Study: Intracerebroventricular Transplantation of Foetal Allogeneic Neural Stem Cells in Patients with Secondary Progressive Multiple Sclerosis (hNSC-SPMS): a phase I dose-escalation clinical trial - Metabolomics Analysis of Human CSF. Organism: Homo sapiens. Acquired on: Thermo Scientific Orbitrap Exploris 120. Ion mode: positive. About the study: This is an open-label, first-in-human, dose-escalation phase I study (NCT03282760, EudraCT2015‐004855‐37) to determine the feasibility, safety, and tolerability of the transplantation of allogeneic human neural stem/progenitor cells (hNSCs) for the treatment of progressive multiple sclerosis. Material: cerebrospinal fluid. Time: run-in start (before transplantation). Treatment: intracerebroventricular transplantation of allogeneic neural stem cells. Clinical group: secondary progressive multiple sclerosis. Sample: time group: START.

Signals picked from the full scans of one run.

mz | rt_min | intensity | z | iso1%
955.264 | 1.91 | 9.8e4 | - | -
383.204 | 1.91 | 9.0e4 | - | -
187.126 | 1.91 | 8.6e4 | - | -
544.340 | 1.91 | 8.3e4 | - | -
143.034 | 1.91 | 7.6e4 | - | -
213.149 | 1.91 | 6.2e4 | - | -
206.115 | 1.91 | 4.7e5 | - | -
441.246 | 1.91 | 3.2e5 | - | -
175.034 | 1.91 | 2.2e5 | - | -
268.152 | 1.91 | 1.8e5 | - | -
267.120 | 1.91 | 8.0e4 | - | -
201.112 | 1.91 | 7.7e4 | - | -
277.105 | 1.91 | 6.0e4 | - | -
246.243 | 1.92 | 6.7e5 | - | -
110.519 | 1.92 | 4.9e5 | - | -
90.507 | 1.92 | 3.4e5 | - | -
89.008 | 1.92 | 2.5e5 | - | -
226.144 | 1.92 | 2.0e5 | - | -
163.039 | 1.92 | 1.7e5 | - | -
555.176 | 1.92 | 1.3e5 | - | -
158.081 | 1.92 | 9.1e4 | - | -
309.167 | 1.92 | 7.3e4 | - | -
426.218 | 1.92 | 3.9e5 | 1 | 21
198.149 | 1.92 | 3.1e5 | - | -
269.136 | 1.92 | 2.8e5 | - | -
171.099 | 1.92 | 2.0e5 | - | -
195.993 | 1.92 | 1.6e5 | - | -
778.231 | 1.92 | 1.4e5 | - | -
265.141 | 1.92 | 1.3e5 | - | -
594.159 | 1.92 | 9.8e4 | - | -
362.225 | 1.92 | 8.0e4 | - | -
165.091 | 1.92 | 7.9e4 | - | -
227.128 | 1.92 | 7.8e4 | - | -
223.094 | 1.92 | 6.4e4 | - | -
628.195 | 1.93 | 4.5e5 | 1 | 58
250.141 | 1.93 | 3.8e5 | - | -
194.030 | 1.93 | 2.5e5 | - | -
228.159 | 1.93 | 2.2e5 | - | -
197.000 | 1.93 | 1.4e5 | - | -
392.259 | 1.93 | 1.1e5 | - | -
281.136 | 1.93 | 1.0e5 | - | -
556.174 | 1.93 | 8.9e4 | - | -
136.062 | 1.93 | 8.3e4 | - | -
248.148 | 1.93 | 7.6e4 | - | -
703.215 | 1.93 | 7.0e4 | - | -
187.096 | 1.93 | 5.9e4 | - | -
267.157 | 1.93 | 4.0e5 | - | -
153.055 | 1.93 | 3.6e5 | - | -
225.043 | 1.93 | 1.6e5 | - | -
227.164 | 1.93 | 1.5e5 | - | -
127.112 | 1.93 | 1.4e5 | - | -
185.117 | 1.93 | 1.1e5 | - | -
145.122 | 1.93 | 9.5e4 | - | -
254.047 | 1.93 | 8.8e4 | - | -
116.015 | 1.93 | 8.5e4 | - | -
140.996 | 1.93 | 6.7e4 | - | -
195.138 | 1.93 | 6.5e4 | - | -
345.227 | 1.93 | 3.3e5 | - | -
633.151 | 1.93 | 2.9e5 | 1 | 44
186.981 | 1.93 | 2.0e5 | - | -
139.988 | 1.93 | 2.0e5 | - | -
132.531 | 1.93 | 1.5e5 | - | -
304.894 | 1.93 | 1.5e5 | - | -
112.520 | 1.93 | 1.3e5 | - | -
200.996 | 1.93 | 1.2e5 | - | -
433.769 | 1.93 | 1.2e5 | - | -
209.946 | 1.93 | 1.0e5 | - | -
128.107 | 1.93 | 9.9e4 | - | -
398.751 | 1.93 | 7.8e4 | - | -
168.055 | 1.94 | 7.4e5 | - | -
177.040 | 1.94 | 7.0e5 | - | -
180.990 | 1.94 | 6.2e5 | - | -
172.956 | 1.94 | 6.1e5 | - | -
150.044 | 1.94 | 5.5e5 | - | -
169.035 | 1.94 | 4.0e5 | - | -
191.071 | 1.94 | 3.9e5 | - | -
140.107 | 1.94 | 3.6e5 | - | -
223.988 | 1.94 | 3.3e5 | - | -
302.020 | 1.94 | 3.2e5 | - | -
151.024 | 1.94 | 2.8e5 | - | -
139.963 | 1.94 | 2.7e5 | - | -
138.995 | 1.94 | 2.6e5 | - | -
192.051 | 1.94 | 2.6e5 | - | -
183.986 | 1.94 | 2.5e5 | - | -
297.242 | 1.94 | 2.3e5 | - | -
199.169 | 1.94 | 2.1e5 | - | -
207.087 | 1.94 | 2.0e5 | - | -
781.188 | 1.94 | 1.6e5 | - | -
201.991 | 1.94 | 1.6e5 | - | -
169.122 | 1.94 | 1.6e5 | - | -
200.001 | 1.94 | 1.5e5 | - | -
520.139 | 1.94 | 1.4e5 | - | -
181.988 | 1.94 | 1.3e5 | - | -
283.030 | 1.94 | 1.2e5 | - | -
858.495 | 1.94 | 1.1e5 | - | -
187.133 | 1.94 | 1.0e5 | - | -
207.502 | 1.94 | 1.0e5 | - | -
783.187 | 1.94 | 9.3e4 | - | -
178.991 | 1.94 | 7.5e4 | - | -
109.522 | 1.94 | 5.7e5 | - | -
111.522 | 1.94 | 4.0e5 | - | -
119.014 | 1.94 | 2.3e5 | - | -
109.524 | 1.94 | 2.2e5 | - | -
406.251 | 1.94 | 1.6e5 | - | -
279.120 | 1.94 | 1.4e5 | - | -
408.759 | 1.94 | 1.4e5 | - | -
394.242 | 1.94 | 1.2e5 | - | -
707.170 | 1.94 | 1.0e5 | - | -
151.112 | 1.94 | 8.1e4 | - | -
274.165 | 1.94 | 7.6e4 | - | -
668.178 | 1.94 | 5.9e4 | - | -
130.533 | 1.95 | 7.4e5 | - | -
309.227 | 1.95 | 7.0e5 | - | -
266.173 | 1.95 | 4.7e5 | - | -
244.191 | 1.95 | 2.6e5 | - | -
479.713 | 1.95 | 1.1e5 | - | -
107.518 | 1.95 | 8.5e4 | - | -
99.512 | 1.95 | 7.1e5 | - | -
103.956 | 1.95 | 6.1e5 | - | -
207.099 | 1.95 | 3.1e5 | - | -
413.780 | 1.95 | 1.8e5 | - | -
413.267 | 1.95 | 1.7e5 | - | -
147.977 | 1.95 | 1.4e5 | - | -
447.117 | 1.95 | 1.1e5 | - | -
313.237 | 1.95 | 1.1e5 | - | -
150.056 | 1.95 | 1.1e5 | - | -
221.115 | 1.95 | 8.9e4 | - | -
113.030 | 1.95 | 7.1e4 | - | -
131.534 | 1.96 | 3.0e5 | - | -
197.117 | 1.96 | 1.6e5 | - | -
129.543 | 1.96 | 1.3e5 | - | -
425.268 | 1.96 | 1.3e5 | - | -
89.060 | 1.96 | 1.1e5 | - | -
263.058 | 1.96 | 9.6e4 | - | -
213.076 | 1.96 | 8.2e4 | - | -
307.152 | 1.96 | 7.4e4 | - | -
779.231 | 1.96 | 6.9e4 | - | -
101.096 | 1.96 | 6.5e4 | - | -
125.096 | 1.96 | 5.9e4 | - | -
215.128 | 1.96 | 5.7e4 | - | -
220.131 | 1.96 | 7.3e5 | - | -
239.089 | 1.96 | 7.2e5 | - | -
212.164 | 1.96 | 6.1e5 | - | -
222.146 | 1.96 | 5.8e5 | - | -
177.127 | 1.96 | 5.0e5 | - | -
230.175 | 1.96 | 4.2e5 | - | -
198.149 | 1.96 | 4.1e5 | - | -
367.209 | 1.96 | 3.5e5 | - | -
107.071 | 1.96 | 2.3e5 | - | -
235.154 | 1.96 | 2.1e5 | - | -
301.162 | 1.96 | 2.0e5 | - | -
170.096 | 1.96 | 1.9e5 | - | -
101.060 | 1.96 | 1.3e5 | - | -
335.167 | 1.96 | 1.0e5 | - | -
217.106 | 1.96 | 9.8e4 | - | -
285.243 | 1.96 | 7.3e4 | - | -
111.519 | 1.97 | 2.4e5 | - | -
327.217 | 1.97 | 2.2e5 | - | -
734.569 | 1.97 | 1.3e5 | - | -
163.991 | 1.97 | 1.2e5 | - | -
539.146 | 1.97 | 1.0e5 | - | -
279.157 | 1.97 | 9.9e4 | - | -
211.169 | 1.97 | 8.5e4 | - | -
406.274 | 1.97 | 7.7e4 | - | -
434.273 | 1.97 | 7.5e4 | - | -
279.204 | 1.97 | 7.9e5 | - | -
115.073 | 1.97 | 7.4e5 | - | -
264.157 | 1.97 | 5.7e5 | - | -
257.222 | 1.97 | 5.7e5 | - | -
242.175 | 1.97 | 3.7e5 | - | -
329.193 | 1.97 | 2.7e5 | - | -
393.740 | 1.97 | 2.3e5 | - | -
411.759 | 1.97 | 1.7e5 | 2 | 64
130.522 | 1.97 | 1.7e5 | - | -
424.766 | 1.97 | 1.6e5 | - | -
283.190 | 1.97 | 8.2e4 | - | -
241.143 | 1.97 | 8.0e4 | - | -
283.152 | 1.97 | 7.4e4 | - | -
116.070 | 1.98 | 5.1e5 | - | -
73.047 | 1.98 | 3.3e5 | - | -
91.057 | 1.98 | 2.8e5 | - | -
434.306 | 1.98 | 1.6e5 | - | -
433.799 | 1.98 | 1.1e5 | - | -
131.089 | 1.98 | 1.0e5 | - | -
414.281 | 1.98 | 8.2e4 | - | -
111.081 | 1.98 | 7.3e4 | - | -
432.764 | 1.98 | 5.6e5 | 2 | 62
211.096 | 1.98 | 4.3e5 | - | -
179.064 | 1.98 | 2.8e5 | - | -
202.016 | 1.98 | 2.4e5 | - | -
171.138 | 1.98 | 1.6e5 | - | -
702.214 | 1.98 | 1.2e5 | - | -
249.110 | 1.98 | 1.1e5 | - | -
153.127 | 1.98 | 1.0e5 | - | -
131.035 | 1.98 | 9.1e4 | - | -
183.078 | 1.98 | 8.2e5 | - | -
139.075 | 1.98 | 2.2e5 | - | -
425.268 | 1.98 | 1.1e5 | - | -
811.546 | 1.98 | 1.0e5 | - | -
521.136 | 1.98 | 9.1e4 | - | -
478.330 | 1.99 | 1.7e5 | - | -
203.086 | 1.99 | 1.2e5 | - | -
520.340 | 1.99 | 1.0e5 | - | -
434.807 | 1.99 | 9.8e4 | - | -
129.128 | 1.99 | 7.8e4 | - | -
835.667 | 1.99 | 7.5e4 | - | -
419.259 | 1.99 | 6.5e4 | - | -
255.120 | 1.99 | 4.0e5 | - | -
230.248 | 1.99 | 3.1e5 | - | -
538.145 | 1.99 | 1.8e5 | - | -
142.123 | 1.99 | 1.8e5 | - | -
370.309 | 1.99 | 1.2e5 | - | -
181.159 | 1.99 | 1.1e5 | - | -
112.520 | 1.99 | 1.0e5 | - | -
241.180 | 1.99 | 7.0e4 | - | -
285.242 | 1.99 | 6.3e4 | - | -
796.527 | 1.99 | 6.2e4 | - | -
161.096 | 2.00 | 4.0e5 | - | -
183.138 | 2.00 | 3.1e5 | - | -
165.127 | 2.00 | 1.9e5 | - | -
203.081 | 2.00 | 1.8e5 | - | -
421.766 | 2.00 | 1.7e5 | - | -
201.149 | 2.00 | 1.7e5 | - | -
420.290 | 2.00 | 1.6e5 | - | -
99.081 | 2.00 | 9.8e4 | - | -
179.107 | 2.00 | 8.7e4 | - | -
343.286 | 2.00 | 8.7e4 | - | -
410.751 | 2.00 | 8.1e4 | - | -
537.150 | 2.00 | 6.5e4 | - | -
900.570 | 2.00 | 5.8e4 | - | -
365.194 | 2.00 | 5.7e4 | - | -
405.285 | 2.00 | 7.2e5 | 1 | 26
389.251 | 2.00 | 2.2e5 | - | -
405.750 | 2.00 | 2.1e5 | - | -
799.545 | 2.00 | 2.1e5 | - | -
295.152 | 2.00 | 9.2e4 | - | -
224.063 | 2.00 | 8.3e4 | - | -
185.081 | 2.00 | 6.5e4 | - | -
239.237 | 2.00 | 5.9e4 | - | -
151.123 | 2.01 | 3.9e5 | - | -
230.106 | 2.01 | 2.9e5 | - | -
250.619 | 2.01 | 2.3e5 | - | -
397.333 | 2.01 | 1.5e5 | - | -
398.341 | 2.01 | 1.5e5 | - | -
369.264 | 2.01 | 1.4e5 | - | -
544.346 | 2.01 | 1.2e5 | - | -
813.558 | 2.01 | 1.2e5 | - | -
406.274 | 2.01 | 1.0e5 | - | -
88.076 | 2.01 | 9.1e4 | - | -
733.614 | 2.01 | 7.7e4 | - | -
543.101 | 2.01 | 6.5e4 | - | -
212.165 | 2.01 | 5.5e5 | - | -
234.147 | 2.01 | 5.2e5 | - | -
421.266 | 2.01 | 5.2e5 | - | -
422.311 | 2.01 | 2.6e5 | - | -
205.017 | 2.01 | 2.3e5 | - | -
433.298 | 2.01 | 2.0e5 | - | -
288.253 | 2.01 | 1.8e5 | - | -
786.031 | 2.01 | 1.7e5 | 2 | 131
407.346 | 2.01 | 1.3e5 | - | -
521.118 | 2.01 | 1.2e5 | - | -
371.316 | 2.01 | 1.1e5 | - | -
356.294 | 2.01 | 1.0e5 | - | -
392.288 | 2.01 | 9.7e4 | - | -
418.758 | 2.01 | 8.5e4 | - | -
251.125 | 2.01 | 7.6e4 | - | -
158.963 | 2.01 | 6.7e4 | - | -
166.086 | 2.01 | 5.2e4 | - | -
285.094 | 2.02 | 3.8e5 | - | -
814.688 | 2.02 | 2.0e5 | - | -
288.290 | 2.02 | 1.7e5 | - | -
801.054 | 2.02 | 9.0e4 | - | -
184.073 | 2.02 | 8.9e4 | - | -
167.070 | 2.02 | 7.5e4 | - | -
445.772 | 2.02 | 7.0e4 | - | -
100.112 | 2.02 | 5.6e4 | - | -
103.955 | 2.02 | 6.4e5 | - | -
221.115 | 2.02 | 2.3e5 | - | -
181.122 | 2.02 | 1.4e5 | - | -
717.591 | 2.02 | 1.3e5 | - | -
406.840 | 2.02 | 1.2e5 | - | -
524.371 | 2.02 | 1.2e5 | - | -
277.141 | 2.02 | 7.2e4 | - | -
300.262 | 2.02 | 6.9e4 | - | -
824.555 | 2.02 | 5.3e4 | - | -
255.195 | 2.02 | 5.3e4 | - | -
293.196 | 2.02 | 6.0e5 | - | -
391.284 | 2.02 | 3.5e5 | - | -
734.569 | 2.02 | 1.9e5 | - | -
310.223 | 2.02 | 1.6e5 | - | -
800.047 | 2.02 | 1.6e5 | 2 | 97
137.107 | 2.02 | 1.3e5 | - | -
249.146 | 2.02 | 1.2e5 | - | -
393.330 | 2.02 | 9.9e4 | - | -
155.070 | 2.02 | 7.8e4 | - | -
811.669 | 2.03 | 4.6e5 | - | -
757.622 | 2.03 | 2.5e5 | - | -
729.592 | 2.03 | 2.1e5 | - | -
703.576 | 2.03 | 2.0e5 | 1 | 44
743.579 | 2.03 | 1.9e5 | - | -
798.538 | 2.03 | 1.6e5 | 2 | 78
785.529 | 2.03 | 1.6e5 | - | -
263.125 | 2.03 | 1.4e5 | - | -
397.325 | 2.03 | 1.2e5 | - | -
286.274 | 2.03 | 1.2e5 | - | -
809.654 | 2.03 | 1.1e5 | - | -
812.047 | 2.03 | 9.7e4 | - | -
799.575 | 2.03 | 8.5e4 | - | -
804.552 | 2.03 | 6.5e4 | - | -
245.211 | 2.03 | 6.4e4 | - | -
143.034 | 2.03 | 6.2e4 | - | -
165.091 | 2.03 | 5.9e4 | - | -
731.607 | 2.03 | 6.2e5 | 1 | 50
199.130 | 2.03 | 4.2e5 | - | -
145.979 | 2.03 | 2.1e5 | - | -
787.038 | 2.03 | 1.8e5 | 2 | 65
786.656 | 2.03 | 1.8e5 | - | -
706.539 | 2.03 | 1.7e5 | - | -
774.601 | 2.03 | 1.3e5 | - | -
355.132 | 2.03 | 8.6e4 | - | -
398.842 | 2.03 | 8.0e4 | - | -
496.340 | 2.03 | 7.1e4 | - | -
131.035 | 2.03 | 7.0e4 | - | -
285.206 | 2.03 | 5.3e4 | - | -
230.248 | 2.04 | 2.6e5 | - | -
181.086 | 2.04 | 1.9e5 | - | -
771.610 | 2.04 | 1.2e5 | - | -
366.307 | 2.04 | 1.1e5 | - | -
258.170 | 2.04 | 1.1e5 | - | -
813.054 | 2.04 | 1.0e5 | - | -
279.157 | 2.04 | 6.9e4 | - | -
175.090 | 2.04 | 5.9e4 | - | -
146.081 | 2.04 | 5.2e4 | - | -
123.964 | 2.04 | 8.1e5 | - | -
227.201 | 2.04 | 2.6e5 | - | -
191.128 | 2.04 | 2.1e5 | - | -
101.060 | 2.04 | 1.8e5 | - | -
821.625 | 2.04 | 6.9e4 | - | -
833.538 | 2.04 | 6.6e4 | - | -
365.299 | 2.04 | 5.4e4 | - | -
131.107 | 2.04 | 5.2e4 | - | -
230.211 | 2.05 | 7.6e5 | - | -
186.131 | 2.05 | 4.1e5 | - | -
415.052 | 2.05 | 3.8e5 | 1 | 28
357.049 | 2.05 | 3.7e5 | - | -
215.164 | 2.05 | 1.3e5 | - | -
730.595 | 2.05 | 9.2e4 | - | -
733.558 | 2.05 | 6.1e5 | - | -
99.014 | 2.05 | 5.9e5 | - | -
284.961 | 2.05 | 4.6e5 | - | -
770.568 | 2.05 | 3.6e5 | - | -
197.154 | 2.05 | 2.2e5 | - | -
258.206 | 2.05 | 2.1e5 | - | -
179.143 | 2.05 | 1.5e5 | - | -
265.141 | 2.05 | 1.2e5 | - | -
233.115 | 2.05 | 1.1e5 | - | -
161.132 | 2.05 | 1.0e5 | - | -
747.610 | 2.05 | 1.0e5 | - | -
243.158 | 2.05 | 9.4e4 | - | -
707.542 | 2.05 | 8.1e4 | - | -
183.102 | 2.05 | 6.0e4 | - | -
311.222 | 2.05 | 5.4e4 | - | -
209.154 | 2.06 | 6.1e5 | - | -
313.162 | 2.06 | 3.7e5 | - | -
357.301 | 2.06 | 3.1e5 | - | -
812.672 | 2.06 | 2.3e5 | - | -
745.595 | 2.06 | 1.5e5 | - | -
151.112 | 2.06 | 1.5e5 | - | -
296.258 | 2.06 | 1.3e5 | - | -
447.293 | 2.06 | 1.1e5 | - | -
251.162 | 2.06 | 9.2e4 | - | -
350.294 | 2.06 | 8.1e4 | - | -
838.629 | 2.06 | 7.6e4 | - | -
156.138 | 2.06 | 7.0e4 | - | -
153.091 | 2.06 | 5.6e4 | - | -
269.175 | 2.06 | 5.5e4 | - | -
820.583 | 2.06 | 1.3e5 | - | -
799.669 | 2.06 | 1.1e5 | - | -
693.118 | 2.06 | 9.8e4 | - | -
249.146 | 2.06 | 9.2e4 | - | -
133.101 | 2.06 | 8.2e4 | - | -
75.100 | 2.06 | 7.7e4 | - | -
112.520 | 2.06 | 6.2e4 | - | -
226.180 | 2.07 | 4.4e5 | - | -
689.162 | 2.07 | 1.6e5 | - | -
234.114 | 2.07 | 1.4e5 | - | -
125.096 | 2.07 | 1.4e5 | - | -
327.214 | 2.07 | 8.6e4 | - | -
282.279 | 2.07 | 8.0e4 | - | -
283.190 | 2.07 | 7.9e4 | - | -
313.237 | 2.07 | 8.5e5 | 1 | 17
812.617 | 2.07 | 7.8e5 | - | -
213.600 | 2.07 | 4.4e5 | - | -
235.130 | 2.07 | 3.9e5 | - | -
387.274 | 2.07 | 3.1e5 | 1 | 25
734.569 | 2.07 | 2.1e5 | - | -
384.325 | 2.07 | 1.9e5 | 2 | 41
185.117 | 2.07 | 1.2e5 | - | -
793.594 | 2.07 | 1.2e5 | - | -
385.167 | 2.07 | 1.1e5 | - | -
